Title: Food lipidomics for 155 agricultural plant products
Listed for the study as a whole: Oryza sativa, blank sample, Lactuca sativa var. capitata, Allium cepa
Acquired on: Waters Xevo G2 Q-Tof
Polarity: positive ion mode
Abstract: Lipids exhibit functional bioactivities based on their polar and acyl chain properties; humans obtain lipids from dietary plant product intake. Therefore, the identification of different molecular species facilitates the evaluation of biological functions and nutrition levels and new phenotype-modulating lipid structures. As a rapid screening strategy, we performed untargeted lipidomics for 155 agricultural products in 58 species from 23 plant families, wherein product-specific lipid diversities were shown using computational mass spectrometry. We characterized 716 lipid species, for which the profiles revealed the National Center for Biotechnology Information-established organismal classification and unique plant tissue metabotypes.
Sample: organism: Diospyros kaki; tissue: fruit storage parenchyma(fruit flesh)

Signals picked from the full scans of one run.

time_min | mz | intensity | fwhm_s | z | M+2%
6.55 | 392.289 | 3.9e2 | 3 | - | -
6.55 | 225.149 | 2.6e2 | 2 | - | -
6.55 | 875.516 | 7.0e2 | 4 | - | -
6.55 | 822.633 | 3.9e2 | 3 | - | -
6.55 | 775.280 | 2.5e2 | 2 | - | -
6.56 | 279.160 | 4.2e2 | 2 | - | -
6.56 | 758.565 | 3.2e2 | 1 | - | -
6.57 | 128.102 | 6.4e2 | 1 | - | -
6.57 | 826.677 | 5.4e2 | 2 | - | -
6.57 | 129.102 | 3.5e2 | 2 | - | -
6.57 | 775.268 | 2.7e2 | 1 | - | -
6.57 | 183.148 | 3.3e2 | 4 | - | -
6.57 | 207.160 | 2.9e2 | 1 | - | -
6.57 | 825.673 | 4.0e2 | 3 | - | -
6.57 | 428.383 | 2.6e2 | 2 | - | -
6.58 | 874.537 | 3.4e2 | 3 | - | -
6.58 | 823.665 | 5.0e2 | 1 | - | -
6.59 | 821.635 | 5.4e2 | 2 | - | -
6.59 | 844.685 | 4.3e2 | 3 | - | -
6.60 | 750.609 | 5.4e2 | 2 | - | -
6.60 | 826.693 | 4.4e2 | 1 | - | -
6.60 | 199.173 | 2.7e2 | 4 | - | -
6.60 | 129.104 | 3.8e2 | 3 | - | -
6.60 | 874.513 | 3.8e2 | 1 | - | -
6.60 | 803.616 | 3.0e2 | 2 | - | -
6.61 | 714.502 | 2.9e2 | 2 | - | -
6.61 | 871.521 | 5.8e2 | 2 | - | -
6.61 | 151.125 | 3.8e2 | 4 | - | -
6.62 | 845.668 | 3.2e2 | 2 | - | -
6.62 | 783.632 | 4.9e2 | 2 | - | -
6.62 | 125.113 | 3.8e2 | 1 | - | -
6.63 | 795.597 | 6.1e2 | 2 | - | -
6.63 | 111.096 | 2.8e2 | 4 | - | -
6.63 | 696.663 | 2.3e2 | 2 | - | -
6.63 | 875.544 | 2.8e2 | 1 | - | -
6.64 | 392.284 | 3.6e2 | 2 | - | -
6.64 | 823.675 | 2.9e2 | 2 | - | -
6.64 | 427.376 | 4.4e2 | 3 | - | -
6.64 | 151.124 | 3.8e2 | 2 | - | -
6.64 | 156.140 | 2.5e2 | 3 | - | -
6.64 | 158.159 | 2.4e2 | 5 | - | -
6.64 | 114.094 | 3.0e2 | 3 | - | -
6.65 | 142.127 | 3.4e2 | 2 | - | -
6.65 | 301.217 | 2.4e2 | 3 | - | -
6.65 | 167.033 | 6.3e2 | 2 | - | -
6.65 | 782.671 | 5.7e2 | 2 | - | -
6.65 | 760.581 | 4.3e2 | 4 | - | -
6.66 | 822.653 | 3.2e2 | 3 | 1 | -
6.66 | 125.109 | 2.7e2 | 2 | - | -
6.67 | 111.092 | 4.4e2 | 3 | - | -
6.67 | 682.627 | 3.7e2 | 2 | - | -
6.67 | 403.237 | 2.3e2 | 3 | - | -
6.67 | 183.155 | 5.4e2 | 1 | - | -
6.67 | 1026.837 | 4.5e2 | 1 | - | -
6.68 | 151.127 | 2.5e2 | 2 | - | -
6.68 | 129.103 | 3.9e2 | 4 | - | -
6.68 | 114.092 | 2.4e2 | 6 | - | -
6.69 | 1026.808 | 7.2e2 | 3 | - | -
6.69 | 805.658 | 3.2e2 | 1 | - | -
6.69 | 782.562 | 2.5e2 | 4 | - | -
6.69 | 183.152 | 3.6e2 | 4 | - | -
6.70 | 151.115 | 6.7e2 | 1 | - | -
6.70 | 301.214 | 3.8e2 | 3 | - | -
6.70 | 149.028 | 6.6e2 | 3 | - | -
6.70 | 137.106 | 4.2e2 | 1 | - | -
6.70 | 750.620 | 8.2e2 | 6 | 1 | -
6.70 | 156.140 | 2.8e2 | 3 | - | -
6.70 | 151.124 | 2.7e2 | 2 | - | -
6.71 | 207.160 | 3.5e2 | 4 | - | -
6.71 | 149.935 | 5.3e2 | 2 | - | -
6.71 | 1027.814 | 2.7e2 | 3 | - | -
6.71 | 875.527 | 2.7e2 | 6 | - | -
6.72 | 279.161 | 7.3e2 | 1 | - | -
6.72 | 139.124 | 4.6e2 | 6 | - | -
6.72 | 279.092 | 3.2e2 | 2 | - | -
6.72 | 873.526 | 3.7e2 | 2 | - | -
6.73 | 1052.840 | 6.3e2 | 5 | - | -
6.73 | 786.598 | 3.1e2 | 3 | - | -
6.73 | 251.185 | 2.8e2 | 1 | - | -
6.74 | 1052.823 | 7.0e2 | 2 | - | -
6.74 | 195.126 | 2.5e2 | 2 | - | -
6.74 | 188.956 | 5.1e2 | 5 | - | -
6.74 | 567.410 | 2.3e2 | 4 | - | -
6.75 | 720.637 | 5.0e2 | 3 | - | -
6.75 | 125.110 | 3.9e2 | 3 | - | -
6.75 | 219.171 | 3.6e2 | 2 | - | -
6.75 | 142.122 | 3.5e2 | 2 | - | -
6.75 | 794.588 | 6.0e2 | 3 | - | -
6.77 | 111.091 | 6.0e2 | 2 | - | -
6.77 | 740.704 | 2.7e2 | 2 | - | -
6.77 | 714.508 | 3.4e2 | 3 | - | -
6.78 | 786.605 | 5.3e2 | 3 | - | -
6.78 | 155.113 | 2.4e2 | 1 | - | -
6.78 | 782.572 | 2.3e2 | 2 | - | -
6.78 | 285.221 | 2.3e2 | 3 | - | -
6.79 | 129.099 | 3.8e2 | 2 | - | -
6.79 | 171.134 | 2.3e2 | 2 | - | -
6.79 | 171.150 | 6.7e2 | 5 | - | -
6.79 | 301.215 | 3.4e2 | 3 | - | -
6.79 | 581.463 | 3.2e2 | 3 | - | -
